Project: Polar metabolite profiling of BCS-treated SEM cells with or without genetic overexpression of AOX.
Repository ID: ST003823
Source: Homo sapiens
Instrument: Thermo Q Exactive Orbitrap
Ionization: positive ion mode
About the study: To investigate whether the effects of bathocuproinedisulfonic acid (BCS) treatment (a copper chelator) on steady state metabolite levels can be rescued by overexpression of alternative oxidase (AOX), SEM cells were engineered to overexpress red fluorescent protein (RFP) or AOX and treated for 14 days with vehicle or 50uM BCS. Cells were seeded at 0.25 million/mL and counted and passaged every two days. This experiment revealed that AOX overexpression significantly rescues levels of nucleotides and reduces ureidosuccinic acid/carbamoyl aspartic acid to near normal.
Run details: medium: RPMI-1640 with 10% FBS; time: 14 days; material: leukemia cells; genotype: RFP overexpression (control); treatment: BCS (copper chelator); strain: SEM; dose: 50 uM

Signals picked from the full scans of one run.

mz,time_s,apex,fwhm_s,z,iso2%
621.187,753,5.2e4,47,-,-
302.988,756,3.9e4,8,-,-
424.100,759,1.1e5,11,-,-
584.135,763,6.0e4,25,-,-
142.948,765,4.5e4,221,-,-
162.131,765,4.2e4,19,-,-
144.102,767,2.2e5,19,-,-
161.128,770,5.0e5,20,-,-
368.080,776,4.9e4,14,-,-
563.974,777,1.1e5,22,-,-
586.991,777,7.1e4,22,1,-
405.007,777,5.1e4,14,-,-
598.066,777,5.1e4,12,-,-
545.964,779,2.2e5,23,1,20
567.943,779,4.8e4,23,-,-
175.144,781,6.3e4,23,-,-
255.097,781,5.1e4,51,-,-
561.940,781,4.2e4,22,-,-
243.157,781,4.1e4,22,-,-
562.990,781,4.0e4,26,-,-
152.056,782,6.8e4,56,-,-
347.070,784,4.7e4,9,-,-
366.064,787,4.8e4,16,-,-
830.503,798,4.5e4,26,-,-
186.196,802,3.8e4,393,-,-
988.521,804,5.9e4,19,-,-
988.581,807,4.3e4,14,-,-
993.901,808,4.4e4,9,-,-
72.081,812,2.2e5,286,-,-
89.107,812,1.8e5,277,-,-
127.061,812,4.7e4,181,-,-
988.462,812,4.6e4,8,-,-
621.313,813,4.5e4,14,-,-
199.091,815,9.4e4,20,-,-
177.108,815,6.0e4,19,-,-
84.080,815,5.8e4,20,-,-
246.180,816,2.0e5,17,-,-
154.123,816,2.0e5,17,-,-
136.100,816,1.0e5,16,-,-
90.094,816,9.9e4,16,-,-
347.070,816,9.0e4,12,-,-
154.130,816,4.9e4,17,-,-
191.076,816,3.8e4,17,-,-
366.038,818,1.7e5,12,-,-
360.031,818,1.4e5,9,-,-
367.132,818,1.1e5,11,-,-
137.116,818,8.0e4,17,-,-
304.065,819,2.1e5,11,-,-
276.070,819,6.4e4,11,-,-
286.055,819,4.9e4,9,-,-
388.021,819,4.5e4,9,-,-
857.261,827,3.8e4,14,-,-
714.887,829,9.0e4,20,-,-
714.720,830,7.6e4,29,3,-
779.693,830,6.5e4,37,-,-
779.419,832,6.3e4,12,-,-
779.511,833,8.3e4,17,-,-
125.038,835,3.9e4,295,-,-
779.328,836,6.3e4,22,-,-
828.418,836,6.1e4,14,-,-
714.637,838,9.9e4,26,-,-
175.108,838,6.5e4,20,-,-
779.783,838,5.1e4,40,-,-
714.970,838,4.3e4,17,-,-
175.126,839,1.4e5,18,-,-
714.470,839,7.2e4,34,3,-
175.090,839,6.2e4,477,-,-
175.110,841,1.6e5,20,-,-
185.118,841,1.2e5,9,-,-
779.875,841,4.9e4,11,-,-
157.108,841,4.3e4,23,-,-
70.065,843,1.4e5,23,-,-
779.602,843,7.9e4,32,-,-
179.090,843,6.1e4,29,-,-
176.116,844,4.1e5,23,1,-
197.100,844,3.5e5,20,-,-
207.109,844,2.2e5,18,-,-
130.097,844,1.9e5,20,-,-
219.082,844,1.3e5,18,-,-
175.180,844,9.0e4,25,-,-
229.090,844,8.5e4,15,-,-
213.074,844,5.0e4,15,-,-
857.460,844,4.7e4,15,-,-
366.064,844,4.2e4,15,-,-
97.076,844,4.1e4,447,-,-
218.186,846,2.2e5,60,1,-
185.118,846,1.7e5,17,-,-
185.120,846,8.9e4,12,-,-
184.130,847,2.4e5,22,-,-
158.092,847,2.4e5,23,-,-
185.138,847,6.3e4,6,-,-
253.096,847,4.9e4,23,-,-
238.114,847,4.4e4,25,-,-
254.092,847,4.0e4,12,-,-
175.126,849,1.6e5,17,-,-
141.138,849,9.6e4,499,-,-
75.075,849,9.2e4,20,-,-
779.419,849,8.3e4,9,-,-
187.131,849,7.4e4,22,-,-
252.996,849,7.3e4,338,-,-
